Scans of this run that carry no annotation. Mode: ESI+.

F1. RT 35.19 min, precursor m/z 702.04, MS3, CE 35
640.5965: 999
608.3089: 55
690.1210: 51
634.7048: 43
635.3199: 30
678.0395: 24
641.7254: 20
630.2147: 14
643.1693: 14
642.5266: 12

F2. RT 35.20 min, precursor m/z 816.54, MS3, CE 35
755.2562: 999
749.2816: 117
732.5715: 52
778.8450: 48
640.6254: 44
756.4784: 29
693.2972: 23
801.2325: 21
773.1403: 18
805.0500: 18
793.2701: 17
786.8925: 15
653.1578: 11
717.7028: 10

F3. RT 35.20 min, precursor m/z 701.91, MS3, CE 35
640.6260: 999
634.6655: 283
690.2118: 115
578.3348: 42
687.5548: 36
638.9600: 20
641.5499: 17
426.4321: 14

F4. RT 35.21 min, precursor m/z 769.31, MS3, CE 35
664.3040: 999
702.1464: 260
658.2803: 185
754.4029: 166
731.8380: 136
757.3172: 121
757.9230: 83
739.6503: 72
641.0423: 71
725.4105: 66
734.3350: 62
316.0961: 58
622.3454: 52
751.7637: 52
693.5173: 50
676.1007: 49
612.3364: 47
687.6938: 46
491.3861: 39
649.8917: 38
748.1262: 38
658.9178: 36

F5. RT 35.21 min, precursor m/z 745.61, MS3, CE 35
640.5349: 999
733.7149: 248
634.6802: 205
678.4061: 177
672.4631: 144
696.4389: 122
702.0560: 60
628.7314: 59
316.1478: 59
664.8625: 53
673.4958: 47
732.6367: 47
686.6000: 33
662.9188: 32
719.0139: 30
622.5389: 29
680.5390: 27
598.6525: 27
674.2911: 24
641.3513: 21
734.5185: 20
647.0240: 17

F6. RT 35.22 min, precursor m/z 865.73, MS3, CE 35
844.3145: 999
805.9504: 543
332.3899: 366
838.4424: 313
802.5319: 311
831.9880: 294
806.6500: 276
850.2776: 268
853.7200: 260
821.8437: 241
828.2316: 237
755.9845: 220
745.4163: 210
796.8926: 179
856.2274: 179
769.1691: 169
707.1791: 164
798.0577: 160
847.9108: 141
833.7346: 113
774.1385: 99
841.6407: 93

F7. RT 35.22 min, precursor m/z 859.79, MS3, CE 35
815.7884: 999
838.7996: 821
749.5496: 704
763.4958: 686
825.9794: 652
786.9559: 605
841.8319: 591
541.8386: 577
830.9861: 409
781.5720: 390
809.9823: 349
806.6213: 347
332.2667: 319
812.4420: 294
315.9010: 226
293.9679: 152
268.1278: 149
822.1182: 134
604.3839: 64

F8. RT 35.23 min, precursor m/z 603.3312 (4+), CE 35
745.7061: 999
769.2765: 930
577.1881: 531
594.5345: 365
739.7793: 263
1962.4567: 237
1981.2413: 166
798.2845: 156
707.9595: 136
1963.7047: 119
693.3640: 107
701.9421: 97
1995.5140: 84
559.4431: 80
590.1181: 69
532.6556: 69
1987.8905: 69
763.3318: 63
1871.7867: 63
1949.6180: 62
960.3098: 59
1988.8450: 54

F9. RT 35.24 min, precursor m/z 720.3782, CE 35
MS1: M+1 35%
555.2881: 999
573.2819: 673
537.2616: 574
702.5076: 211
519.3013: 165
460.1824: 145
442.3138: 103
424.2260: 98
532.4005: 61
684.4222: 59
433.2635: 51
545.4288: 38
666.4581: 36
359.2112: 28
385.0615: 28
406.1848: 26
520.1196: 24
484.2689: 23
362.2242: 20
502.1297: 20
415.2717: 18
341.2130: 17

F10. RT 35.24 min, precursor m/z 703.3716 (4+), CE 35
865.7214: 999
751.1757: 103
859.8076: 89
774.6036: 58
690.3605: 46
803.7930: 42
1935.6559: 41
1995.3427: 39
745.4177: 38
1896.0538: 37
1980.0817: 37
641.7583: 30
1132.4451: 27
679.6266: 21
768.8669: 19
676.6415: 19
1969.7113: 18
1985.9664: 17
1966.4655: 17
853.5379: 16
217.1294: 16
960.2968: 16

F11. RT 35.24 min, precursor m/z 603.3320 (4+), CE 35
745.5882: 999
769.1994: 918
577.0834: 538
594.5294: 470
1957.0189: 439
1999.9205: 415
739.7271: 336
797.9470: 185
693.3808: 184
707.8793: 171
701.9474: 167
798.5632: 137
1987.3458: 97
1995.1549: 96
640.5464: 91
687.2098: 91
399.7164: 90
559.3947: 88
1989.3329: 77
590.1573: 73
532.5005: 72
730.9026: 69

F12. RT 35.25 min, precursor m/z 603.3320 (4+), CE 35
745.7067: 999
769.3553: 784
577.2720: 498
594.6996: 310
739.9005: 193
798.3580: 158
708.1202: 142
1962.2322: 100
693.2646: 84
1970.7151: 79
1981.1920: 77
559.5080: 74
1956.6107: 73
960.4834: 64
1998.3241: 59
532.6370: 57
1953.6227: 55
399.8755: 51
702.2938: 50
1880.0536: 50
763.5005: 48
640.6938: 38

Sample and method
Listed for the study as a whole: food metagenome, blank sample
Instrument: LTQ-FT (Thermo Fisher Scientific)
Run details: food: Yogurt; organism: food metagenome
Data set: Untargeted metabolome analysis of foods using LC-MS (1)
